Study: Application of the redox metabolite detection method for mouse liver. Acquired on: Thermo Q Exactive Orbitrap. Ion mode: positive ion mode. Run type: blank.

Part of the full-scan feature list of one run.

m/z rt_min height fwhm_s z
220.178 10.44 2.6e4 13 -
344.035 10.44 2.0e4 11 -
760.218 10.47 2.4e4 15 -
223.096 10.51 2.6e4 13 -
109.101 10.51 2.6e4 9 -
460.269 10.51 2.2e4 9 -
183.138 10.55 2.7e4 26 -
394.352 10.55 2.7e4 11 -
124.076 10.55 2.6e4 9 -
106.086 10.55 2.5e4 20 -
176.989 10.55 1.9e4 9 -
151.087 10.55 1.8e4 9 -
274.910 10.58 3.1e4 55 -
220.199 10.58 2.5e4 9 -
96.044 10.58 2.1e4 11 -
162.985 10.65 2.8e4 35 -
297.058 10.65 2.2e4 11 -
184.133 10.65 2.0e4 9 -
225.196 10.69 3.0e4 70 -
165.087 10.69 2.9e4 46 -
187.133 10.69 2.8e4 59 -
171.993 10.69 2.0e4 9 -
118.069 10.73 3.0e4 28 -
169.086 10.73 2.7e4 28 -
220.178 10.73 2.1e4 18 -
202.144 10.76 3.0e4 24 -
336.105 10.76 2.8e4 42 -
135.081 10.76 2.8e4 9 -
238.180 10.76 2.7e4 15 -
166.086 10.76 2.6e4 20 -
195.138 10.76 2.5e4 11 -
380.337 10.76 2.5e4 11 -
137.096 10.76 2.5e4 13 -
226.937 10.76 2.3e4 13 -
220.199 10.76 2.3e4 22 -
108.081 10.76 1.9e4 13 -
116.017 10.80 2.6e4 26 -
178.131 10.80 2.4e4 11 -
186.113 10.80 2.1e4 9 -
174.113 10.84 3.0e4 42 -
153.128 10.84 2.8e4 11 -
144.175 10.84 2.8e4 35 -
570.457 10.84 1.8e4 9 -
157.086 10.87 2.2e4 13 -
258.243 10.87 1.8e4 9 -
260.001 10.91 2.7e4 11 -
204.913 10.91 2.6e4 13 -
182.190 10.95 2.9e4 9 -
251.047 10.95 2.3e4 9 -
162.985 10.95 2.1e4 11 -
256.175 10.98 3.1e4 50 -
87.044 10.98 2.6e4 20 -
198.113 10.98 2.5e4 20 -
213.185 11.02 3.1e4 20 -
220.182 11.02 3.0e4 22 -
535.265 11.02 2.7e4 22 -
96.044 11.02 2.5e4 26 -
262.165 11.02 2.2e4 11 -
405.300 11.02 2.0e4 15 -
125.038 11.06 3.1e4 44 -
624.235 11.06 2.6e4 59 -
82.014 11.06 2.3e4 11 -
129.139 11.06 2.3e4 11 -
280.175 11.06 2.2e4 9 -
118.065 11.06 2.2e4 15 -
344.034 11.06 2.0e4 9 -
374.063 11.09 3.0e4 57 -
408.273 11.09 2.9e4 22 -
432.280 11.09 2.7e4 22 -
361.366 11.09 2.4e4 13 -
223.064 11.09 2.2e4 9 -
153.132 11.09 2.1e4 11 -
468.389 11.13 3.0e4 33 -
164.107 11.13 2.9e4 57 -
336.311 11.13 2.2e4 13 -
178.131 11.17 3.0e4 50 -
131.086 11.17 3.0e4 90 -
260.001 11.17 2.5e4 9 -
140.107 11.17 2.2e4 9 -
173.154 11.20 3.1e4 24 -
132.102 11.20 3.0e4 136 -
760.218 11.20 3.0e4 11 -
195.138 11.20 2.9e4 20 -
492.405 11.20 2.8e4 15 -
448.350 11.24 3.0e4 37 -
195.975 11.24 2.4e4 28 -
106.086 11.24 2.2e4 9 -
159.157 11.24 1.9e4 9 -
116.016 11.28 3.0e4 20 -
182.190 11.28 2.9e4 24 -
118.069 11.28 2.6e4 42 -
230.140 11.28 2.6e4 11 -
220.178 11.28 2.4e4 13 -
289.273 11.28 2.0e4 15 -
167.045 11.31 2.9e4 13 -
198.113 11.31 2.8e4 9 -
210.170 11.31 2.8e4 15 -
346.031 11.31 1.9e4 28 -
164.136 11.35 3.0e4 68 -
572.488 11.35 2.9e4 9 -
202.144 11.35 2.5e4 28 -
189.149 11.35 2.4e4 20 -
220.199 11.35 2.4e4 13 -
238.889 11.35 2.3e4 18 -
116.002 11.35 2.2e4 28 -
218.936 11.35 1.9e4 9 -
109.101 11.38 3.0e4 18 -
145.134 11.38 2.5e4 24 -
157.122 11.38 2.5e4 42 -
408.273 11.38 2.4e4 13 -
153.128 11.38 2.2e4 9 -
238.165 11.38 1.9e4 9 -
251.070 11.42 3.1e4 50 -
336.105 11.42 2.8e4 24 -
103.956 11.42 2.3e4 11 -
492.405 11.46 3.0e4 28 -
118.065 11.46 2.6e4 20 -
144.175 11.46 2.2e4 9 -
184.133 11.46 1.9e4 18 -
165.112 11.46 1.5e4 9 -
82.014 11.49 3.0e4 66 -
457.158 11.49 3.0e4 9 -
314.147 11.49 3.0e4 15 -
374.903 11.49 2.9e4 9 -
173.117 11.49 2.8e4 9 -
424.363 11.49 2.4e4 11 -
206.067 11.49 2.4e4 35 -
163.112 11.49 2.4e4 9 -
213.149 11.49 2.4e4 15 -
166.086 11.49 2.1e4 13 -
130.065 11.49 2.1e4 9 -
380.337 11.49 1.9e4 11 -
220.178 11.49 1.9e4 9 -
124.042 11.49 1.6e4 9 -
178.123 11.53 3.1e4 64 -
150.091 11.53 2.5e4 9 -
238.180 11.53 2.5e4 9 -
162.984 11.53 2.3e4 26 -
277.179 11.53 2.1e4 18 -
372.065 11.53 2.0e4 9 -
213.185 11.57 2.8e4 44 -
259.190 11.57 2.6e4 13 -
195.974 11.57 2.4e4 9 -
432.280 11.57 2.1e4 11 -
145.986 11.57 1.9e4 9 -
405.300 11.60 2.8e4 18 -
468.389 11.60 2.7e4 11 -
157.029 11.60 2.7e4 31 -
148.025 11.60 2.5e4 15 -
189.149 11.60 2.5e4 11 -
200.173 11.60 2.1e4 11 -
242.914 11.64 3.1e4 9 -
482.405 11.64 3.0e4 35 -
464.144 11.64 2.6e4 11 -
111.117 11.64 2.5e4 20 -
125.038 11.64 2.4e4 18 -
522.384 11.64 2.4e4 11 -
226.097 11.64 2.3e4 20 -
140.107 11.64 1.7e4 13 -
350.326 11.68 3.0e4 18 -
198.017 11.68 3.0e4 28 -
624.235 11.68 2.1e4 24 -
116.002 11.68 2.1e4 13 -
227.201 11.71 2.8e4 11 -
408.273 11.71 2.7e4 13 -
221.074 11.71 2.6e4 24 -
154.123 11.71 2.1e4 9 -
226.937 11.71 1.9e4 11 -
145.134 11.79 3.1e4 11 -
362.211 11.79 2.8e4 9 -
394.352 11.79 2.7e4 11 -
526.431 11.79 2.6e4 22 -
238.165 11.79 2.5e4 24 -
166.086 11.79 2.3e4 11 -
336.105 11.79 2.1e4 9 -
304.300 11.82 2.7e4 11 -
166.108 11.82 2.6e4 26 -
242.914 11.82 2.5e4 22 -
448.350 11.82 2.5e4 24 -
154.086 11.82 2.4e4 15 -
210.170 11.82 2.2e4 13 -
89.071 11.82 2.2e4 15 -
260.912 11.82 2.0e4 9 -
127.112 11.86 3.1e4 39 -
230.175 11.86 2.9e4 39 -
220.133 11.86 2.8e4 53 -
708.488 11.86 2.4e4 9 -
198.001 11.86 2.3e4 13 -
180.102 11.86 2.0e4 20 -
279.180 11.86 1.9e4 13 -
213.149 11.86 1.8e4 9 -
417.040 11.90 2.8e4 22 -
174.113 11.90 2.7e4 11 -
87.044 11.90 2.7e4 26 -
109.101 11.90 2.5e4 24 -
326.147 11.90 2.5e4 35 -
251.047 11.90 2.3e4 15 -
215.164 11.90 2.2e4 24 -
220.920 11.90 1.7e4 11 -
165.087 11.93 3.1e4 26 -
